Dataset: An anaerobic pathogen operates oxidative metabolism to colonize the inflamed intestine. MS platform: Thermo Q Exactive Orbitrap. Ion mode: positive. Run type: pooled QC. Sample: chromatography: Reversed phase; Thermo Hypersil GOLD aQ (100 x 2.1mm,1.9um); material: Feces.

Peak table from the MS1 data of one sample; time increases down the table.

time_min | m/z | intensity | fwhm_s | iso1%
20.10 | 90.5262 | 7.7e5 | 13 | -
20.17 | 74.0964 | 1.5e6 | 11 | -
20.21 | 83.0609 | 1.7e6 | 30 | -
20.30 | 80.0498 | 1.7e6 | 13 | -
20.30 | 111.0201 | 1.6e6 | 16 | -
20.30 | 92.0372 | 9.9e5 | 12 | -
20.30 | 90.5262 | 8.2e5 | 7 | -
20.30 | 112.0178 | 6.8e5 | 34 | -
20.30 | 110.0199 | 4.3e5 | 22 | -
20.30 | 85.0846 | 3.7e5 | 12 | -
20.30 | 94.0453 | 3.2e5 | 13 | -
20.33 | 87.0808 | 7.2e5 | 16 | -
20.42 | 111.0201 | 1.5e6 | 6 | -
20.47 | 92.0372 | 9.5e5 | 10 | -
20.47 | 87.0808 | 7.8e5 | 9 | -
20.47 | 90.5262 | 7.3e5 | 10 | -
20.49 | 107.9668 | 5.7e5 | 7 | -
20.51 | 99.0555 | 5.8e5 | 37 | -
20.53 | 92.0372 | 9.5e5 | 3 | -
20.53 | 87.0808 | 7.5e5 | 4 | -
20.54 | 80.0498 | 1.7e6 | 7 | -
20.57 | 90.5262 | 7.0e5 | 5 | -
20.59 | 92.0372 | 9.5e5 | 4 | -
20.61 | 87.0808 | 7.7e5 | 3 | -
20.61 | 102.0341 | 4.9e5 | 5 | -
20.61 | 102.1278 | 3.8e5 | 27 | -
20.63 | 80.0498 | 1.7e6 | 8 | -
20.64 | 92.0372 | 9.3e5 | 3 | -
20.66 | 87.0809 | 7.4e5 | 5 | -
20.66 | 81.5211 | 4.0e5 | 10 | -
20.68 | 83.0609 | 1.5e6 | 5 | -
20.71 | 90.5262 | 8.0e5 | 9 | -
20.71 | 87.0809 | 7.2e5 | 5 | -
20.72 | 80.0499 | 1.6e6 | 7 | -
20.72 | 74.0964 | 1.2e6 | 46 | -
20.74 | 111.0201 | 1.6e6 | 9 | -
20.74 | 112.0178 | 6.3e5 | 6 | -
20.75 | 102.0342 | 4.4e5 | 6 | -
20.79 | 87.0808 | 6.9e5 | 4 | -
20.84 | 83.0609 | 1.9e6 | 16 | -
20.87 | 111.0201 | 1.7e6 | 7 | -
20.87 | 102.0340 | 8.0e5 | 18 | -
20.87 | 107.9668 | 5.6e5 | 19 | -
20.89 | 92.0372 | 1.0e6 | 18 | -
20.89 | 112.0178 | 6.9e5 | 8 | -
20.89 | 110.0200 | 5.3e5 | 28 | -
20.94 | 99.5124 | 5.7e5 | 148 | -
20.98 | 118.0862 | 1.9e6 | 21 | -
21.01 | 111.0202 | 1.5e6 | 7 | -
21.03 | 92.0372 | 9.3e5 | 6 | -
21.03 | 90.5262 | 7.9e5 | 20 | -
21.03 | 112.0179 | 6.3e5 | 7 | -
21.05 | 546.4882 | 1.2e6 | 11 | 40
21.08 | 87.0809 | 7.2e5 | 21 | -
21.12 | 118.0862 | 1.9e6 | 13 | -
21.12 | 80.0498 | 1.8e6 | 10 | -
21.12 | 107.9668 | 5.6e5 | 23 | -
21.12 | 408.3683 | 3.2e5 | 16 | 22
21.14 | 111.0202 | 1.6e6 | 8 | -
21.14 | 92.0372 | 9.8e5 | 10 | -
21.14 | 90.5262 | 7.5e5 | 7 | -
21.14 | 112.0178 | 7.3e5 | 11 | -
21.14 | 74.0600 | 5.0e5 | 29 | -
21.14 | 102.1278 | 3.4e5 | 11 | -
21.22 | 81.5211 | 4.2e5 | 16 | -
21.24 | 102.0339 | 7.5e5 | 37 | -
21.24 | 99.0555 | 6.2e5 | 26 | -
21.32 | 92.0372 | 1.0e6 | 18 | -
21.32 | 90.5262 | 7.9e5 | 14 | -
21.34 | 98.5122 | 3.3e5 | 15 | -
21.37 | 110.0200 | 4.9e5 | 29 | -
21.40 | 102.1278 | 3.2e5 | 6 | -
21.44 | 99.5124 | 5.5e5 | 5 | -
21.44 | 73.0648 | 3.6e5 | 198 | -
21.45 | 74.0964 | 9.1e5 | 4 | -
21.46 | 111.0201 | 1.6e6 | 9 | -
21.46 | 83.0609 | 1.6e6 | 8 | -
21.55 | 74.0964 | 9.6e5 | 13 | -
21.55 | 107.9668 | 5.9e5 | 15 | -
21.55 | 99.0555 | 5.8e5 | 11 | -
21.55 | 74.0600 | 4.6e5 | 11 | -
21.59 | 90.5262 | 7.7e5 | 11 | -
21.60 | 83.0608 | 1.8e6 | 4 | -
21.60 | 81.5211 | 4.2e5 | 14 | -
21.60 | 94.0453 | 3.1e5 | 15 | -
21.63 | 80.0497 | 1.7e6 | 5 | -
21.63 | 90.5072 | 3.3e5 | 219 | -
21.64 | 111.0201 | 1.7e6 | 8 | -
21.64 | 102.1278 | 3.1e5 | 11 | -
21.65 | 80.0498 | 1.7e6 | 9 | -
21.65 | 118.0861 | 1.6e6 | 3 | -
21.65 | 110.0199 | 5.4e5 | 7 | -
21.66 | 85.0845 | 3.3e5 | 4 | -
21.70 | 83.0609 | 1.5e6 | 3 | -
21.71 | 80.0498 | 1.7e6 | 3 | -
21.71 | 90.5262 | 7.6e5 | 3 | -
21.71 | 102.1278 | 3.3e5 | 18 | -
21.71 | 85.0845 | 3.2e5 | 5 | -
21.76 | 80.0498 | 1.7e6 | 4 | -
21.76 | 74.0964 | 8.8e5 | 23 | -
21.80 | 87.0808 | 7.4e5 | 5 | -
21.80 | 99.0554 | 6.2e5 | 8 | -
21.80 | 111.0201 | 1.7e6 | 10 | -
21.80 | 92.0372 | 9.9e5 | 19 | -
21.80 | 81.5210 | 4.2e5 | 3 | -
21.82 | 90.5262 | 8.2e5 | 9 | -
21.85 | 80.0498 | 1.8e6 | 5 | -
21.85 | 118.0862 | 1.7e6 | 19 | -
21.86 | 83.0609 | 1.5e6 | 5 | -
21.86 | 81.5211 | 3.6e5 | 3 | -
21.88 | 81.5211 | 3.7e5 | 5 | -
21.88 | 98.5122 | 3.5e5 | 18 | -
21.90 | 80.0498 | 1.8e6 | 13 | -
21.90 | 111.0202 | 1.7e6 | 6 | -
21.90 | 110.0199 | 5.7e5 | 4 | -
21.90 | 107.9668 | 5.6e5 | 11 | -
21.91 | 83.0609 | 1.7e6 | 5 | -
21.91 | 102.0340 | 7.5e5 | 16 | -
21.94 | 99.0555 | 6.2e5 | 7 | -
21.95 | 112.0178 | 7.1e5 | 25 | -
22.00 | 628.1947 | 4.3e5 | 13 | 59
22.05 | 107.9668 | 5.4e5 | 7 | -
22.05 | 98.5122 | 3.3e5 | 3 | -
22.09 | 92.0372 | 9.8e5 | 13 | -
22.10 | 111.0201 | 1.7e6 | 5 | -
22.12 | 80.0498 | 1.7e6 | 4 | 7
22.12 | 90.5262 | 8.1e5 | 9 | -
22.12 | 81.5211 | 4.2e5 | 7 | -
22.12 | 98.5122 | 4.1e5 | 18 | -
22.14 | 99.5124 | 6.0e5 | 44 | -
22.19 | 118.0862 | 1.8e6 | 25 | -
22.19 | 112.0179 | 6.5e5 | 8 | -
22.21 | 81.5211 | 3.9e5 | 6 | -
22.23 | 90.5262 | 8.2e5 | 20 | -
22.31 | 408.3084 | 1.6e6 | 8 | 25
22.31 | 431.3843 | 1.5e6 | 8 | 29
22.31 | 244.1908 | 6.5e5 | 10 | 15
22.31 | 208.1696 | 4.4e5 | 9 | 10
22.33 | 228.1959 | 1.8e6 | 10 | 14
22.33 | 80.0498 | 1.8e6 | 15 | -
22.33 | 87.0808 | 8.3e5 | 34 | -
22.33 | 110.0199 | 6.5e5 | 6 | -
22.33 | 81.5211 | 5.3e5 | 11 | -
22.33 | 209.1537 | 4.7e5 | 9 | 13
22.33 | 198.1853 | 3.4e5 | 9 | 12
22.36 | 111.0201 | 1.9e6 | 14 | -
22.36 | 92.0372 | 1.1e6 | 12 | -
22.36 | 112.0178 | 7.4e5 | 13 | -
22.36 | 144.9822 | 5.3e5 | 425 | -
22.36 | 139.9879 | 4.3e5 | 314 | -
22.36 | 94.0453 | 3.4e5 | 64 | -
22.38 | 83.0609 | 1.8e6 | 31 | -
22.41 | 98.5122 | 4.0e5 | 13 | -
22.43 | 581.1759 | 3.9e5 | 9 | 43
22.46 | 118.0862 | 1.8e6 | 13 | -
22.46 | 111.0201 | 1.6e6 | 9 | -
22.46 | 99.0555 | 6.9e5 | 10 | -
22.49 | 81.5211 | 3.9e5 | 7 | -
22.51 | 80.0498 | 1.7e6 | 12 | -
22.52 | 74.0601 | 3.7e5 | 4 | -
22.53 | 112.0178 | 6.4e5 | 3 | -
22.56 | 90.5262 | 8.0e5 | 17 | -
22.57 | 87.0808 | 7.5e5 | 17 | -
22.58 | 98.5122 | 5.1e5 | 17 | -
22.58 | 427.3571 | 3.4e5 | 7 | 36
22.58 | 83.0609 | 1.9e6 | 9 | -
22.58 | 111.0201 | 1.7e6 | 4 | -
22.58 | 102.0340 | 8.4e5 | 35 | -
22.58 | 110.0200 | 7.1e5 | 17 | -
22.58 | 112.0179 | 6.5e5 | 7 | -
22.58 | 99.0555 | 6.4e5 | 7 | -
22.58 | 107.9668 | 5.7e5 | 45 | -
22.58 | 184.9856 | 5.6e5 | 366 | -
22.58 | 74.0600 | 5.0e5 | 27 | -
22.58 | 81.5211 | 4.8e5 | 14 | -
22.61 | 85.0846 | 3.3e5 | 16 | -
22.70 | 111.0202 | 1.8e6 | 7 | -
22.70 | 112.0179 | 7.2e5 | 5 | -
22.72 | 80.0498 | 1.7e6 | 18 | -
22.75 | 554.1760 | 7.8e5 | 7 | 47
22.80 | 228.1959 | 2.1e6 | 11 | 14
22.80 | 226.1802 | 1.9e6 | 11 | 14
22.80 | 244.1908 | 1.3e6 | 11 | 14
22.80 | 431.3843 | 1.1e6 | 11 | 25
22.80 | 408.3084 | 9.3e5 | 11 | 25
22.82 | 99.5124 | 7.1e5 | 66 | -
22.85 | 111.0201 | 1.8e6 | 8 | -
22.85 | 92.0372 | 9.6e5 | 19 | -
22.87 | 87.0808 | 7.4e5 | 13 | -
22.87 | 102.0339 | 7.2e5 | 5 | -
22.87 | 112.0178 | 7.1e5 | 20 | -
22.87 | 81.5211 | 4.3e5 | 25 | -
22.90 | 80.0498 | 1.8e6 | 13 | -
22.90 | 90.5262 | 7.8e5 | 12 | -
22.90 | 99.0555 | 6.6e5 | 13 | -
22.94 | 162.0761 | 1.4e6 | 488 | 8
22.96 | 118.0862 | 2.0e6 | 29 | -
22.96 | 134.0812 | 6.1e5 | 523 | -
22.98 | 74.0601 | 3.4e5 | 4 | -
23.01 | 107.9668 | 5.3e5 | 10 | -
23.04 | 102.0339 | 5.9e5 | 8 | -
23.04 | 98.5122 | 4.6e5 | 13 | -
23.05 | 80.0498 | 1.6e6 | 9 | -
23.05 | 74.0602 | 3.0e5 | 4 | -
23.07 | 87.0808 | 7.0e5 | 7 | -
23.08 | 92.0372 | 9.6e5 | 5 | -
23.10 | 111.0201 | 1.6e6 | 14 | -
23.19 | 112.0178 | 6.1e5 | 12 | -
23.19 | 107.9668 | 5.1e5 | 44 | -
23.22 | 92.0372 | 1.0e6 | 9 | -
23.23 | 111.0201 | 1.7e6 | 7 | -
23.23 | 87.0808 | 8.2e5 | 12 | -
23.23 | 110.0200 | 7.6e5 | 21 | -
23.23 | 112.0178 | 6.6e5 | 12 | -
23.23 | 81.5210 | 4.5e5 | 3 | -
23.33 | 98.5122 | 4.6e5 | 17 | -
23.35 | 99.0555 | 6.8e5 | 22 | -
23.35 | 74.0600 | 4.8e5 | 10 | -
23.39 | 74.0601 | 3.4e5 | 6 | -
23.41 | 98.5122 | 5.1e5 | 5 | -
23.42 | 90.5262 | 1.3e6 | 23 | -
23.42 | 92.0372 | 1.0e6 | 15 | -
23.43 | 80.0498 | 1.8e6 | 7 | -
23.43 | 111.0201 | 1.8e6 | 13 | -
23.43 | 87.0808 | 7.7e5 | 14 | -
23.43 | 94.0453 | 4.2e5 | 39 | -
23.43 | 85.0846 | 3.5e5 | 4 | -
23.47 | 80.0498 | 1.7e6 | 5 | -
23.47 | 125.9862 | 6.3e5 | 206 | -
23.50 | 90.5262 | 1.3e6 | 6 | -
23.52 | 99.5313 | 3.7e5 | 48 | -
23.52 | 111.0390 | 3.6e5 | 37 | -
23.54 | 74.0964 | 4.6e5 | 17 | -
23.55 | 83.0609 | 1.7e6 | 27 | -
23.55 | 112.0178 | 7.6e5 | 24 | -
23.55 | 167.0129 | 6.1e5 | 136 | -
23.56 | 90.5262 | 1.3e6 | 5 | -
23.56 | 102.0340 | 1.2e6 | 24 | -
23.56 | 92.0372 | 1.1e6 | 21 | -
23.56 | 81.5211 | 7.4e5 | 25 | -
23.56 | 268.2454 | 4.1e5 | 123 | -
23.56 | 90.5072 | 3.9e5 | 122 | -
23.58 | 80.0498 | 1.8e6 | 11 | 6
23.58 | 87.0808 | 7.6e5 | 7 | -
23.58 | 99.5316 | 3.2e5 | 5 | -
23.60 | 83.0609 | 1.8e6 | 11 | -
23.63 | 111.0201 | 1.5e6 | 4 | -
23.64 | 98.5122 | 5.1e5 | 6 | -
23.64 | 118.0862 | 1.9e6 | 15 | -
23.67 | 90.5262 | 1.2e6 | 18 | -
23.73 | 118.0861 | 1.8e6 | 9 | -
23.73 | 89.5071 | 4.3e5 | 92 | -
23.73 | 85.0846 | 3.5e5 | 13 | -
23.75 | 80.0498 | 1.4e6 | 12 | -
23.77 | 98.5122 | 7.8e5 | 8 | -
23.78 | 89.5070 | 4.6e5 | 4 | -
23.79 | 83.0608 | 1.8e6 | 7 | -
23.79 | 74.0600 | 3.9e5 | 10 | -
23.80 | 111.0390 | 3.1e5 | 34 | -
23.82 | 110.0199 | 1.1e6 | 27 | -
23.84 | 111.0201 | 1.5e6 | 7 | -
23.84 | 112.0178 | 5.8e5 | 5 | -
23.84 | 74.0964 | 3.6e5 | 12 | -
23.86 | 87.0808 | 7.8e5 | 19 | -
23.87 | 111.0201 | 1.4e6 | 8 | -
23.88 | 89.5070 | 6.1e5 | 5 | -
23.88 | 73.0648 | 3.8e5 | 127 | -
23.90 | 107.9668 | 4.5e5 | 32 | -
23.91 | 118.0861 | 2.1e6 | 16 | -
23.92 | 80.0498 | 1.2e6 | 19 | -
23.92 | 85.0845 | 3.4e5 | 5 | -
23.94 | 74.0600 | 4.2e5 | 10 | -
23.99 | 76.0394 | 3.1e5 | 19 | -
24.02 | 90.5262 | 1.1e6 | 6 | -
24.02 | 87.0808 | 7.1e5 | 8 | -
24.03 | 112.0178 | 4.6e5 | 11 | -
24.03 | 106.0863 | 3.6e5 | 12 | -
24.03 | 74.0964 | 3.1e5 | 4 | -
24.11 | 92.0372 | 8.7e5 | 4 | -
24.12 | 87.0808 | 6.9e5 | 8 | -
24.13 | 118.0862 | 1.9e6 | 5 | -
24.13 | 113.9636 | 7.7e5 | 21 | -
24.13 | 106.0863 | 3.5e5 | 7 | -
24.14 | 90.5262 | 9.6e5 | 7 | -
24.16 | 111.0201 | 1.0e6 | 30 | -
24.16 | 81.5211 | 4.9e5 | 9 | -
24.16 | 89.5071 | 8.5e5 | 19 | -
24.16 | 87.0808 | 6.9e5 | 2 | -
24.20 | 92.0372 | 8.9e5 | 3 | -
24.20 | 87.0809 | 6.9e5 | 3 | -
24.21 | 90.5262 | 9.9e5 | 8 | -
24.21 | 112.0178 | 4.2e5 | 24 | -
24.22 | 83.0609 | 1.8e6 | 16 | -
24.23 | 99.0555 | 7.3e5 | 3 | 6
24.23 | 74.0600 | 4.3e5 | 8 | -
24.24 | 87.0808 | 6.2e5 | 3 | -
24.25 | 113.9636 | 8.0e5 | 2 | -
24.26 | 99.0556 | 5.9e5 | 3 | -
24.26 | 99.5124 | 3.7e5 | 12 | -
24.27 | 92.0372 | 8.1e5 | 6 | -
24.27 | 141.9587 | 6.0e5 | 24 | -
24.28 | 113.9636 | 8.1e5 | 3 | -
24.29 | 81.5211 | 4.3e5 | 2 | -
24.33 | 85.0846 | 3.7e5 | 4 | -
24.34 | 81.5211 | 4.4e5 | 9 | -
24.36 | 76.0394 | 3.1e5 | 26 | -
24.37 | 89.5071 | 8.8e5 | 11 | -
24.37 | 92.0372 | 7.6e5 | 3 | -
24.37 | 107.9668 | 3.7e5 | 5 | -
24.39 | 113.9636 | 9.7e5 | 6 | -
24.39 | 85.0846 | 3.8e5 | 3 | -
24.40 | 141.9587 | 6.8e5 | 6 | -
24.42 | 118.0862 | 2.4e6 | 23 | -
24.42 | 125.9862 | 5.2e5 | 36 | -
24.43 | 80.0498 | 8.7e5 | 6 | -
24.44 | 92.0372 | 7.2e5 | 2 | -
24.45 | 158.0029 | 7.9e5 | 58 | -
24.46 | 81.5211 | 4.4e5 | 11 | -
24.47 | 107.9668 | 3.2e5 | 5 | -
24.49 | 98.5122 | 1.9e6 | 41 | -
24.49 | 89.5071 | 9.9e5 | 9 | -
24.49 | 141.9587 | 7.2e5 | 5 | -
24.50 | 87.0808 | 6.7e5 | 30 | -
24.51 | 110.0200 | 2.5e6 | 103 | -
24.51 | 90.5262 | 9.0e5 | 5 | -
24.52 | 83.0609 | 1.6e6 | 4 | -
24.52 | 141.9587 | 7.2e5 | 2 | -
24.54 | 113.9636 | 1.2e6 | 11 | -
24.54 | 107.9668 | 3.3e5 | 8 | -
24.57 | 83.0609 | 1.5e6 | 10 | 1
24.57 | 141.9587 | 8.3e5 | 9 | -
24.58 | 118.0862 | 2.3e6 | 12 | -
24.58 | 92.0372 | 6.3e5 | 3 | -
24.58 | 125.9862 | 5.0e5 | 24 | -
24.58 | 106.0863 | 4.8e5 | 23 | -
24.60 | 158.9614 | 8.9e5 | 17 | -
24.60 | 80.0498 | 7.9e5 | 3 | -
24.60 | 106.0863 | 4.6e5 | 3 | -
24.63 | 80.0498 | 7.8e5 | 3 | -
24.63 | 89.5071 | 9.8e5 | 5 | -
24.65 | 81.5211 | 3.9e5 | 2 | -
24.65 | 113.9636 | 1.2e6 | 4 | -
24.65 | 89.5071 | 1.0e6 | 3 | -
24.66 | 102.0339 | 5.1e5 | 3 | -
24.67 | 81.5211 | 3.6e5 | 2 | -
24.68 | 92.0372 | 6.2e5 | 6 | -
24.68 | 80.0498 | 7.6e5 | 2 | -
24.69 | 102.0340 | 5.5e5 | 5 | -
24.69 | 107.9668 | 3.1e5 | 20 | -
24.69 | 113.9636 | 1.2e6 | 3 | -
24.70 | 141.9587 | 8.5e5 | 1 | -
24.73 | 141.9587 | 8.6e5 | 2 | -
24.73 | 80.0498 | 7.2e5 | 2 | -
24.73 | 106.0863 | 5.4e5 | 12 | -
24.73 | 74.0600 | 3.8e5 | 14 | -
24.74 | 99.0557 | 5.3e5 | 2 | -
24.75 | 89.5071 | 9.7e5 | 3 | -
24.75 | 80.0498 | 7.0e5 | 2 | -
24.77 | 98.5122 | 2.2e6 | 68 | -
24.77 | 141.9587 | 8.8e5 | 4 | -
24.79 | 83.0609 | 1.6e6 | 13 | 1
24.79 | 76.0394 | 3.2e5 | 6 | -
24.80 | 87.0808 | 5.5e5 | 13 | -
24.80 | 102.0340 | 5.4e5 | 5 | -
24.80 | 89.5071 | 9.7e5 | 2 | -
24.80 | 154.9903 | 8.8e5 | 91 | 5
24.80 | 90.5262 | 8.6e5 | 5 | -
24.80 | 92.0372 | 5.5e5 | 3 | -
24.80 | 94.0453 | 3.1e5 | 6 | -
24.83 | 113.9636 | 1.3e6 | 5 | -
24.83 | 102.0339 | 4.8e5 | 1 | -
24.86 | 134.0812 | 5.9e5 | 17 | -
24.86 | 102.0339 | 4.5e5 | 4 | -
24.87 | 90.5262 | 8.0e5 | 7 | -
24.87 | 106.0862 | 4.9e5 | 4 | -
24.88 | 141.9587 | 9.1e5 | 4 | -
24.90 | 118.0861 | 2.4e6 | 16 | -
24.90 | 99.0554 | 6.7e5 | 4 | -
24.90 | 80.0498 | 6.6e5 | 3 | -
24.90 | 125.9862 | 5.5e5 | 18 | -
24.90 | 92.0372 | 5.1e5 | 13 | -
24.91 | 89.5071 | 8.6e5 | 2 | -
24.93 | 85.0846 | 4.1e5 | 5 | -
24.94 | 113.9636 | 1.3e6 | 5 | -
24.94 | 80.0498 | 6.4e5 | 2 | -
24.94 | 130.9664 | 3.0e5 | 1 | -
24.95 | 102.0339 | 3.8e5 | 2 | -
24.95 | 99.0554 | 6.2e5 | 1 | -
24.95 | 130.9664 | 3.1e5 | 1 | -
24.95 | 158.9614 | 1.6e6 | 21 | -
24.95 | 141.9587 | 9.4e5 | 4 | -
24.96 | 80.0498 | 6.3e5 | 5 | -
24.96 | 102.0339 | 4.7e5 | 2 | -
24.96 | 85.0846 | 4.7e5 | 4 | -
24.98 | 130.9664 | 3.2e5 | 2 | -
24.98 | 158.9614 | 1.5e6 | 2 | -
25.00 | 76.0394 | 3.2e5 | 15 | -
25.00 | 87.0808 | 5.0e5 | 4 | -
25.01 | 90.5262 | 8.3e5 | 3 | -
25.01 | 106.0863 | 5.4e5 | 5 | -
